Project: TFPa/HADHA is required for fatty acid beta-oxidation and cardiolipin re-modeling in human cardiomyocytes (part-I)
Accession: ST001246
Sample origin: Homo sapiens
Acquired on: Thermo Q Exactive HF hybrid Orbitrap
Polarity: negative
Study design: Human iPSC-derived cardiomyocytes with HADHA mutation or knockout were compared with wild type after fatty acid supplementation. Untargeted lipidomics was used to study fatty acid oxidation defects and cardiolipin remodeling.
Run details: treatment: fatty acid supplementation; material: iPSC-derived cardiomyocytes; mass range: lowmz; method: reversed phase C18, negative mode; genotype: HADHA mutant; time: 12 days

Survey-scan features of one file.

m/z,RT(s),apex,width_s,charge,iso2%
143.9903,706,4.5e5,56,-,-
208.3503,706,1.4e5,11,-,-
212.0557,707,2.2e5,1,-,-
212.0965,707,1.5e5,3,-,-
159.9746,708,1.3e6,13,-,-
212.9268,708,2.1e5,4,-,-
157.9697,708,1.4e5,11,-,-
139.0059,708,8.4e5,14,-,-
212.1288,708,6.8e5,5,-,-
211.2272,708,1.8e5,9,-,-
212.0544,710,2.1e5,5,-,-
101.9325,711,1.1e6,7,-,-
116.9273,711,9.4e5,9,-,-
215.8963,712,1.4e5,8,-,-
473.2822,712,1.8e5,9,-,-
135.0347,712,1.6e5,26,-,-
212.0651,714,8.5e5,17,-,-
212.9265,715,1.8e5,4,-,-
121.9428,715,2.6e5,20,-,-
777.5934,715,2.0e5,20,-,-
284.9905,715,1.6e5,6,-,-
212.0178,716,8.0e5,20,-,-
158.9381,716,2.3e5,8,-,-
220.0197,716,2.3e5,29,-,-
212.0556,716,1.7e5,4,-,-
159.9746,716,1.4e6,5,-,-
212.1000,716,1.4e5,9,-,-
819.6407,718,4.2e5,22,1,29
619.4620,718,3.9e5,20,-,-
212.0933,718,2.6e5,7,-,-
705.5537,718,2.2e5,25,-,-
892.6819,718,2.0e5,3,1,-
223.9844,718,1.6e5,4,-,-
1075.8508,718,1.5e5,2,-,-
157.0109,718,1.5e5,2,-,-
481.3309,719,1.7e5,21,-,-
215.8984,719,1.5e5,5,-,-
212.1294,719,7.2e5,3,1,-
891.6794,719,2.4e5,3,-,-
778.5954,719,2.2e5,4,-,-
185.9105,719,2.1e5,3,-,-
1002.8099,719,2.0e5,6,-,-
391.3186,719,2.0e5,5,-,-
941.7862,719,1.4e5,7,-,-
885.9385,719,1.4e5,10,-,-
211.2269,722,2.0e5,5,-,-
169.0861,722,1.4e5,3,-,-
101.9325,724,1.4e6,4,-,-
1115.8936,724,4.3e5,10,-,-
1074.8493,724,3.1e5,6,-,-
1073.8458,724,2.6e5,6,-,-
933.7275,724,2.2e5,10,1,-
1001.8072,724,2.2e5,5,-,-
620.4639,724,1.8e5,7,-,-
116.9273,725,1.3e6,6,-,-
240.9784,725,1.8e5,11,-,-
212.0517,725,1.4e5,12,-,-
227.2013,726,9.4e5,39,-,-
394.2631,726,8.7e5,40,-,-
339.2000,726,5.8e5,17,1,-
269.2486,726,5.2e5,47,-,-
417.3222,726,4.6e5,42,-,-
339.2327,726,4.2e5,15,1,-
405.3040,726,3.3e5,6,-,-
365.2673,726,2.9e5,27,1,-
302.0885,726,2.7e5,2,-,-
297.1529,726,2.6e5,5,-,-
578.4173,726,2.5e5,2,-,-
403.3066,726,2.5e5,3,-,-
363.2024,726,2.3e5,3,-,-
927.9858,726,2.3e5,4,1,-
407.1920,726,2.3e5,3,-,-
326.1875,726,2.3e5,16,-,-
143.1066,726,2.0e5,6,-,-
435.2234,726,1.9e5,2,-,-
274.1813,726,1.8e5,3,-,-
407.2835,726,1.8e5,2,-,-
286.0365,726,1.8e5,2,-,-
508.3761,726,1.8e5,2,-,-
301.1657,726,1.7e5,4,-,-
403.1973,726,1.7e5,3,-,-
437.2394,726,1.6e5,3,-,-
187.0968,726,1.6e5,2,-,-
913.9694,726,1.6e5,6,-,-
305.0229,726,1.5e5,8,-,-
587.5082,726,1.5e5,4,-,-
445.3535,726,1.5e5,2,-,-
299.2017,726,1.5e5,2,-,-
239.1287,726,1.5e5,2,-,-
389.2184,726,1.5e5,3,-,-
299.0060,726,1.5e5,4,-,-
615.5395,726,1.4e5,9,1,-
204.9400,726,1.4e5,6,-,-
706.5562,726,1.4e5,4,-,-
1057.8760,726,1.4e5,7,-,-
212.1318,726,7.2e5,21,1,-
1116.8964,727,4.0e5,10,1,22
389.2912,727,2.2e5,12,-,-
212.9257,727,1.6e5,4,-,-
1055.8725,728,2.7e5,10,-,-
212.0204,729,7.0e5,10,-,-
212.0651,729,6.7e5,3,-,-
212.0933,729,2.1e5,10,-,-
208.3505,729,1.4e5,5,-,-
215.8993,730,1.4e5,11,-,-
258.2518,730,3.5e5,39,-,-
1056.8751,730,2.9e5,11,-,-
395.2653,730,1.6e5,4,-,-
575.1377,730,1.4e5,8,-,-
337.2362,731,2.7e5,13,-,-
956.0167,731,1.7e5,4,1,-
136.8905,731,1.6e5,2,-,-
970.0324,731,1.4e5,7,1,-
101.9325,732,1.4e6,2,-,-
130.9910,732,2.4e5,10,-,-
212.9278,732,1.4e5,6,-,-
212.0161,733,6.2e5,7,1,-
212.1282,733,5.0e5,4,-,-
998.0638,734,1.7e5,4,1,-
137.0596,735,1.4e5,8,-,-
212.0651,736,7.3e5,4,-,-
212.0557,736,1.9e5,8,-,-
1012.0793,736,1.6e5,4,1,-
134.0460,736,1.0e6,23,-,-
325.1842,736,1.0e6,33,-,-
119.9457,736,8.3e5,40,-,-
241.2170,736,5.5e5,39,1,-
155.0703,736,5.5e5,43,-,-
212.0155,736,5.2e5,2,-,-
333.1555,736,4.3e5,34,-,-
317.1605,736,3.6e5,26,-,-
297.2435,736,3.4e5,38,-,-
294.1793,736,3.2e5,21,-,-
269.2123,736,3.0e5,36,-,-
311.2955,736,2.9e5,19,1,-
321.1555,736,2.9e5,35,-,-
243.1235,736,2.8e5,28,-,-
305.1606,736,2.6e5,34,-,-
285.2708,736,2.6e5,5,-,-
347.1711,736,2.3e5,13,-,-
361.1870,736,2.2e5,6,-,-
303.1449,736,2.1e5,8,-,-
299.1500,736,2.0e5,3,-,-
185.9105,736,1.7e5,3,-,-
375.2025,736,1.7e5,14,-,-
143.1066,736,1.6e5,24,-,-
157.9697,736,1.5e5,2,-,-
271.2278,736,1.5e5,4,-,-
381.3738,736,1.5e5,5,-,-
173.0448,736,1.4e5,2,-,-
303.2330,736,1.4e5,7,-,-
453.2341,736,1.4e5,5,-,-
245.9836,736,1.4e5,4,-,-
111.0439,736,1.4e5,3,-,-
297.2798,737,1.7e5,6,-,-
339.3268,737,1.6e5,5,-,-
315.1449,737,1.5e5,8,-,-
367.3582,737,1.4e5,4,-,-
201.1128,737,1.4e5,5,-,-
1040.1110,737,1.6e5,3,1,-
1055.1298,737,1.6e5,3,-,-
261.1343,737,1.4e5,4,-,-
212.0192,738,6.7e5,3,-,-
150.0008,738,4.8e5,49,-,-
211.2280,738,1.5e5,5,-,-
245.1030,739,2.0e5,24,-,-
1054.1261,739,1.8e5,4,-,-
312.1720,739,1.7e5,4,-,-
403.3065,739,1.6e5,3,-,-
395.1923,739,1.6e5,5,-,-
139.0753,739,1.5e5,2,-,-
1082.1578,739,1.4e5,3,1,-
116.9273,739,1.4e6,14,-,-
435.3421,739,2.2e5,4,-,-
119.9458,741,7.7e5,22,-,-
212.9257,741,1.5e5,5,-,-
157.0860,741,1.6e5,20,-,-
212.0932,741,1.6e5,7,-,-
212.0651,742,6.0e5,7,-,-
121.0283,742,3.0e5,49,-,-
229.1079,742,1.5e5,3,-,-
421.2082,742,1.4e5,3,-,-
199.1698,743,2.7e5,37,-,-
229.1442,743,1.4e5,2,-,-
265.9470,743,2.9e5,30,-,-
257.1394,744,1.8e5,8,-,-
359.1713,744,1.6e5,11,-,-
1166.2508,744,1.4e5,2,1,-
143.0702,744,2.1e5,21,-,-
217.0282,744,2.0e5,23,-,-
311.1687,745,9.1e5,34,-,-
263.9499,745,7.4e5,33,-,-
134.8935,745,7.3e5,4,-,-
290.9688,745,4.8e5,25,-,-
223.9843,745,4.5e5,21,-,-
113.0595,745,3.8e5,30,-,-
259.1187,745,3.2e5,38,-,-
473.2827,745,3.2e5,32,-,-
273.1345,745,2.9e5,30,-,-
158.9852,745,2.7e5,27,-,-
379.1976,745,2.6e5,27,-,-
129.0545,745,2.3e5,38,-,-
185.0812,745,2.3e5,34,-,-
213.1855,745,2.2e5,5,-,-
265.1479,745,2.0e5,11,-,-
331.1764,745,2.0e5,7,-,-
481.3310,745,1.9e5,4,-,-
123.0109,745,1.9e5,16,-,-
327.1808,745,1.7e5,7,-,-
301.1657,745,1.7e5,4,-,-
373.1867,745,1.6e5,10,-,-
217.1076,745,1.5e5,20,-,-
213.9633,745,1.5e5,12,-,-
461.2391,745,1.5e5,2,-,-
1180.2662,745,1.4e5,2,1,-
187.0968,745,2.0e5,11,-,-
453.2344,745,1.5e5,5,-,-
158.9666,745,1.4e5,10,-,-
212.9277,745,1.4e5,6,-,-
212.0556,746,1.9e5,7,-,-
115.0388,747,1.4e5,21,-,-
419.2287,747,1.6e5,7,-,-
577.4150,748,1.4e5,3,-,-
241.1078,748,3.4e5,36,-,-
257.9473,748,3.2e5,26,-,-
212.0157,749,5.4e5,5,-,-
215.0918,749,3.0e5,36,-,-
352.2129,750,1.8e5,23,-,-
435.3320,750,1.6e5,8,-,-
212.1301,750,6.2e5,4,-,-
171.1017,750,2.8e5,50,-,-
227.0922,750,2.6e5,25,-,-
287.1144,750,2.1e5,17,-,-
291.1450,750,1.6e5,5,-,-
405.2129,750,1.5e5,11,-,-
199.0970,750,1.5e5,5,-,-
289.1294,750,1.4e5,7,-,-
231.1236,750,1.4e5,2,-,-
212.0590,751,2.9e5,12,-,-
121.9428,751,2.9e5,29,-,-
301.1292,751,1.6e5,5,-,-
212.9269,751,2.0e5,7,-,-
212.0933,751,1.9e5,7,-,-
212.1341,752,4.4e5,4,-,-
159.0131,752,1.4e5,2,-,-
134.8935,753,6.5e5,7,-,-
211.2267,753,1.5e5,2,-,-
161.9126,754,3.6e5,9,-,-
244.9529,754,1.9e5,5,-,-
238.9319,754,1.5e5,4,-,-
289.0318,754,9.3e5,21,-,-
171.1381,754,6.7e5,38,-,-
239.0955,754,6.3e5,36,-,-
136.8905,754,4.3e5,9,-,-
100.9248,754,4.0e5,11,-,-
409.2911,754,3.1e5,20,-,-
197.0479,754,2.6e5,43,-,-
146.9859,754,2.4e5,24,-,-
202.0296,754,2.2e5,8,-,-
345.1556,754,1.9e5,15,-,-
290.0285,754,1.7e5,5,-,-
201.9932,754,1.6e5,7,-,-
253.2172,754,1.6e5,7,-,-
198.8637,754,1.6e5,9,-,-
132.9223,754,1.6e5,10,-,-
475.2550,754,1.5e5,1,-,-
270.2518,754,1.4e5,3,-,-
473.2181,754,1.4e5,2,-,-
213.1855,754,1.4e5,3,-,-
212.1299,755,6.1e5,3,1,-
158.9665,755,3.5e5,8,-,-
159.0106,755,3.5e5,3,-,-
151.0390,755,3.3e5,42,-,-
100.9506,755,3.0e5,3,-,-
217.1076,755,1.7e5,3,-,-
225.1128,755,1.4e5,4,-,-
169.0861,755,1.4e5,7,-,-
102.9307,755,1.2e6,3,-,-
228.9807,756,2.0e5,9,-,-
288.0670,756,1.5e5,2,-,-
115.0752,756,2.2e5,40,-,-
212.0176,756,6.6e5,7,-,-
286.0362,756,3.8e5,15,-,-
158.9806,756,3.3e5,13,-,-
201.9569,756,2.6e5,9,-,-
100.9354,756,2.0e5,6,-,-
245.9835,757,1.6e5,8,-,-
329.1757,757,2.2e5,4,-,-
102.9307,758,1.3e6,8,-,-
288.9951,758,5.8e5,13,-,-
387.9559,758,4.7e5,10,-,-
113.9250,758,1.9e5,6,-,-
159.9382,758,1.6e5,7,-,-
383.1745,758,1.4e5,3,-,-
256.9062,758,2.1e5,9,-,-
290.0357,758,1.4e5,4,-,-
185.9105,759,3.9e5,10,-,-
259.9006,759,3.8e5,9,-,-
201.8584,759,3.5e5,9,-,-
285.9999,759,2.7e5,10,-,-
244.9528,759,2.4e5,4,-,-
135.8936,759,1.9e5,4,-,-
153.8675,759,1.8e5,2,-,-
211.2281,759,1.4e5,4,-,-
134.0460,759,1.3e6,6,-,-
116.9196,759,1.2e6,13,-,-
286.1116,759,1.0e6,37,-,-
273.9787,759,6.4e5,13,-,-
117.9178,759,3.3e5,12,-,-
436.0734,759,2.0e5,3,-,-
274.0151,759,2.0e5,9,-,-
450.3152,759,1.9e5,4,-,-
435.3312,759,1.7e5,3,-,-
212.9265,759,1.6e5,6,-,-
115.0389,759,1.6e5,4,-,-
175.0603,759,1.5e5,7,-,-
212.1281,760,4.5e5,5,-,-
128.0341,760,2.5e5,9,-,-
111.0187,760,1.7e5,4,-,-
388.9572,760,1.6e5,2,-,-
208.3512,760,1.4e5,7,-,-
218.9308,760,3.4e5,5,-,-
212.0557,760,2.3e5,4,-,-
301.9118,760,1.5e5,4,-,-
134.0461,760,1.4e6,2,1,-
340.9401,760,1.1e6,5,1,-
216.9335,760,8.6e5,6,-,-
132.0191,760,3.4e5,9,-,-
174.9696,760,1.9e5,6,-,-
201.0763,760,1.4e5,7,-,-
274.8932,760,1.4e5,2,-,-
272.0961,761,5.1e5,5,1,-
269.0883,761,4.6e5,9,-,-
174.9331,761,3.7e5,5,-,-
159.0652,761,3.6e5,28,-,-
145.0495,761,3.5e5,6,-,-
118.0398,761,3.5e5,3,-,-
226.0902,761,3.4e5,45,-,-
220.0198,761,2.8e5,3,-,-
142.9431,761,2.7e5,6,-,-
595.0478,761,2.4e5,2,-,-
173.0812,761,2.1e5,4,-,-
407.2834,761,2.1e5,4,-,-
100.9285,761,2.1e5,5,-,-
122.0346,761,1.7e5,2,-,-
255.0726,761,1.5e5,2,-,-
138.0185,761,1.5e5,4,-,-
137.0345,761,1.4e5,2,-,-
112.9843,761,1.0e6,3,-,-
166.0321,761,3.9e5,5,-,-
132.9662,761,3.8e5,2,-,-
256.9735,761,3.3e5,3,-,-
254.9578,761,2.2e5,3,-,-
130.9506,761,1.8e5,3,-,-
171.0266,761,1.4e5,3,-,-
157.0109,762,7.5e5,3,-,-
142.9950,762,6.6e5,2,-,-
226.9626,762,6.0e5,3,-,-
240.9783,762,6.0e5,9,-,-
344.1354,762,5.1e5,6,1,-
116.9712,762,4.2e5,24,-,-
170.0062,762,3.8e5,2,-,-
102.9556,762,3.2e5,2,-,-
154.9952,762,2.9e5,3,-,-
308.9663,762,2.9e5,3,-,-
307.0020,762,2.7e5,1,-,-
252.9473,762,2.6e5,2,-,-
188.9709,762,2.5e5,2,-,-
155.0007,762,2.4e5,3,-,-
302.0886,762,2.1e5,6,-,-
159.9852,762,2.0e5,3,-,-
118.9683,762,1.6e5,5,-,-
170.9902,762,1.5e5,1,-,-
194.9880,762,1.2e6,2,-,-
440.9979,762,1.2e6,1,-,-
330.9637,762,1.0e6,2,-,-
508.9853,762,9.3e5,1,-,-
387.0264,762,8.6e5,2,-,-
523.0008,762,7.6e5,1,-,-
455.0139,762,7.4e5,2,-,-
202.9868,762,7.1e5,3,-,-
398.9873,762,4.0e5,2,-,-
299.0060,762,3.9e5,2,-,-
384.9703,762,3.6e5,2,-,-
334.9502,762,3.1e5,2,-,-
180.9723,762,3.0e5,2,-,-
125.0420,762,3.0e5,2,-,-
466.9738,762,2.9e5,2,-,-
266.9631,762,2.1e5,2,-,-
348.9663,762,1.8e5,2,-,-
390.9694,762,1.6e5,2,-,-
441.0342,762,1.5e5,1,-,-
212.0651,763,7.7e5,9,-,-
212.0864,763,7.3e5,14,-,-
129.9746,763,5.3e5,2,-,-
156.9898,763,4.7e5,2,-,-
201.0249,763,4.3e5,3,-,-
330.9999,763,3.2e5,3,-,-
316.9844,763,2.9e5,2,-,-
220.9599,763,2.6e5,3,-,-
